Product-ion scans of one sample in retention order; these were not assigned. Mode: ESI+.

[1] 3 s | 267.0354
[73.0474, 100];[91.0578, 89];[114.0735, 4];[211.0273, 5];[225.0430, 6];[227.0226, 10];[229.0014, 37];[240.9465, 4];[247.0123, 6];[251.0050, 8];[252.9834, 26];[265.0196, 22];[267.0354, 21]

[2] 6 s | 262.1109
[73.0473, 50];[91.0578, 51];[221.0842, 11];[224.2599, 5];[239.0948, 100]

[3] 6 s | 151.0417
[58.0007, 21];[67.0550, 23];[73.0471, 26];[75.0263, 32];[75.0440, 37];[79.0547, 22];[81.0705, 52];[91.0581, 40];[93.0547, 36];[95.0494, 26];[95.0859, 69];[100.9357, 54];[105.0701, 47];[109.0651, 57];[109.1017, 39];[123.0803, 47];[151.0416, 100]

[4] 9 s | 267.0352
[73.0474, 100];[91.0578, 90];[211.0273, 6];[225.0425, 6];[227.0224, 10];[229.0014, 37];[247.0119, 6];[248.9899, 5];[251.0042, 9];[252.9831, 24];[265.0197, 21];[267.0351, 21]

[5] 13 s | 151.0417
[67.0552, 22];[73.0478, 33];[75.0442, 40];[81.0708, 33];[91.0582, 32];[93.0546, 51];[95.0860, 64];[96.8627, 20];[100.9361, 46];[105.0703, 25];[109.0652, 43];[109.1017, 30];[123.0808, 39];[151.0413, 100]

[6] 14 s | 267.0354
[73.0474, 100];[91.0578, 91];[114.0736, 4];[211.0267, 6];[225.0424, 7];[227.0221, 11];[229.0015, 37];[240.9475, 5];[247.0127, 5];[248.9885, 5];[251.0045, 8];[252.9832, 29];[265.0197, 22];[267.0352, 21]

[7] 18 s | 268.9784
[124.9999, 4];[210.8587, 4];[224.2649, 5];[268.9781, 100]

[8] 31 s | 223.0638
[91.0575, 5];[116.9884, 6];[134.9988, 8];[162.9929, 16];[166.9889, 9];[172.0821, 27];[172.9775, 6];[176.9730, 7];[182.0659, 5];[190.0925, 20];[190.9886, 54];[192.9869, 9];[194.9837, 42];[200.0769, 78];[200.9723, 5];[202.9515, 8];[204.9688, 17];[209.0120, 8];[218.0878, 33];[218.9838, 100];[220.9823, 7];[223.0620, 9]

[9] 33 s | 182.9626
[98.9782, 8];[116.9886, 18];[126.9729, 5];[134.9990, 57];[144.9833, 15];[153.0095, 34];[162.9938, 100];[172.9781, 10]

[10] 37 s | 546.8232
[54.0852, 5];[180.9053, 8];[196.8754, 5];[198.0528, 6];[216.7893, 13];[216.8146, 29];[283.0410, 19];[303.3291, 12];[313.0505, 100];[329.0248, 8]

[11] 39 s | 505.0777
[62.9824, 5];[96.9221, 6];[103.0136, 10];[104.9931, 5];[112.8964, 9];[132.9872, 62];[147.0033, 7];[150.9986, 4];[170.9434, 11];[186.9162, 19];[211.0067, 6];[218.9030, 6];[218.9270, 6];[226.9103, 12];[236.9980, 79];[265.0312, 4];[270.8994, 5];[283.0411, 16];[312.9089, 8];[313.0507, 100];[329.0244, 57];[331.0486, 5]

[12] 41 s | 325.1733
[166.0838, 100];[182.0579, 20];[182.0787, 35]

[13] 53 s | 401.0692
[72.0500, 5];[74.0971, 8];[166.9950, 10];[182.0181, 12];[212.0291, 100];[212.0504, 10];[213.0370, 19];[219.9508, 12];[264.2028, 5];[303.3352, 6];[401.0668, 10]

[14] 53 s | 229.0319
[58.0656, 3];[70.0658, 5];[98.9755, 11];[112.1106, 3];[116.9861, 4];[142.0866, 8];[177.8003, 3];[183.0269, 8];[211.0215, 5];[217.9869, 10];[229.0318, 100]

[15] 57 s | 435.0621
[119.0188, 8];[131.0556, 14];[141.0399, 14];[149.0658, 10];[159.0505, 100];[177.0604, 16];[185.0286, 6];[185.0656, 10];[203.0389, 15];[213.0974, 36];[215.0766, 11];[218.2354, 9];[218.2604, 12];[223.0817, 62];[229.0535, 10];[239.0769, 20];[241.0925, 62];[257.0861, 9];[267.0710, 28];[285.0804, 10];[311.0594, 6];[329.0725, 7]

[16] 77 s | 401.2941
[66.0535, 5];[74.0970, 100];[95.9270, 5];[173.8474, 5];[183.1624, 11];[215.2484, 5];[283.3410, 6]

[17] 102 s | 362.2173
[74.0973, 8];[79.0346, 5];[81.0706, 8];[95.1127, 7];[100.1126, 12];[105.0783, 6];[109.0651, 10];[220.9683, 8];[220.9899, 12];[236.1491, 15];[362.2172, 100]

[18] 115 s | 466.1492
[84.0448, 4];[85.0110, 11];[114.0548, 10];[116.0170, 6];[119.0164, 100];[130.0321, 11];[142.0498, 25];[144.0115, 10];[162.0584, 31];[201.0863, 5];[216.0322, 15];[222.7760, 7];[248.0590, 21];[265.0857, 5];[391.1166, 5]

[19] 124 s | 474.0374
[107.0495, 100];[155.0345, 7];[187.0058, 10];[223.1614, 5]

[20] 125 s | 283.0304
[89.0600, 43];[144.0918, 9];[267.0008, 10];[268.9787, 100]

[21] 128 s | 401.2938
[74.0970, 100];[104.9799, 6];[122.1413, 6];[183.1624, 11];[202.1697, 6];[223.1281, 10];[235.0720, 7];[262.1666, 7]

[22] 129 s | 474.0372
[107.0495, 100];[187.0060, 10];[303.3273, 7]

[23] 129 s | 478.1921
[57.0706, 17];[74.0970, 100];[84.8770, 6];[206.8100, 6]

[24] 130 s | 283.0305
[89.0603, 51];[133.0864, 19];[219.9922, 13];[268.9780, 100]

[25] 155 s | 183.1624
[56.9428, 5];[57.0706, 9];[72.9377, 11];[74.0970, 100];[90.9480, 5];[96.9383, 4];[102.9482, 6];[113.9639, 34];[115.0280, 4];[116.9662, 7];[123.0443, 5];[123.0811, 4];[131.9741, 11];[137.0957, 4];[155.9750, 10];[159.9691, 8];[177.9561, 7]

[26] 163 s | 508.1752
[60.0814, 9];[107.0497, 4];[127.0325, 29];[129.0550, 4];[185.0981, 77];[186.1059, 100];[212.1222, 8];[298.1228, 7];[313.1442, 6];[314.1538, 5];[342.1107, 8];[357.1339, 6]

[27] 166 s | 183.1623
[56.9430, 5];[57.0708, 8];[72.9377, 7];[74.0971, 100];[90.9483, 6];[97.9691, 6];[102.9481, 5];[113.9639, 37];[116.9667, 6];[123.0817, 5];[131.9748, 14];[137.0961, 4];[140.9837, 6];[155.9752, 14];[159.9697, 8]

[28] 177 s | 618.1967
[107.0495, 100];[141.0542, 5];[147.0444, 13];[162.0230, 7];[167.0335, 6];[179.0485, 4];[179.0702, 7];[187.0597, 6];[217.2544, 17];[235.0966, 4];[251.0907, 5];[303.3191, 5];[309.0802, 5]

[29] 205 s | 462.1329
[71.9584, 6];[107.0499, 8];[122.1660, 5];[127.0323, 90];[128.0403, 11];[155.0335, 33];[171.8428, 6];[185.0374, 10];[201.0567, 9];[202.0643, 100];[203.7953, 8];[242.0118, 6];[309.2616, 7];[351.7052, 6];[356.0920, 11];[402.7653, 7]

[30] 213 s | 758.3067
[180.0659, 13];[180.1017, 16];[243.1135, 13];[245.1287, 39];[253.1333, 12];[255.1491, 10];[257.1290, 19];[281.1284, 11];[285.1227, 14];[299.1392, 100];[301.1177, 12];[301.1538, 67];[303.1340, 36];[304.1415, 10];[319.1274, 18];[480.2113, 11];[498.2238, 11];[516.2344, 82];[583.2531, 12];[601.2629, 20];[619.2758, 29];[637.2875, 86]

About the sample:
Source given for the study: environmental samples
Acquired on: Q Exactive HF
Preparation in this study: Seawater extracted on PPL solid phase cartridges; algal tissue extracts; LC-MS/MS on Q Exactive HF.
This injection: material: algal tissue extract; setting: kelp forest site 1
Dataset: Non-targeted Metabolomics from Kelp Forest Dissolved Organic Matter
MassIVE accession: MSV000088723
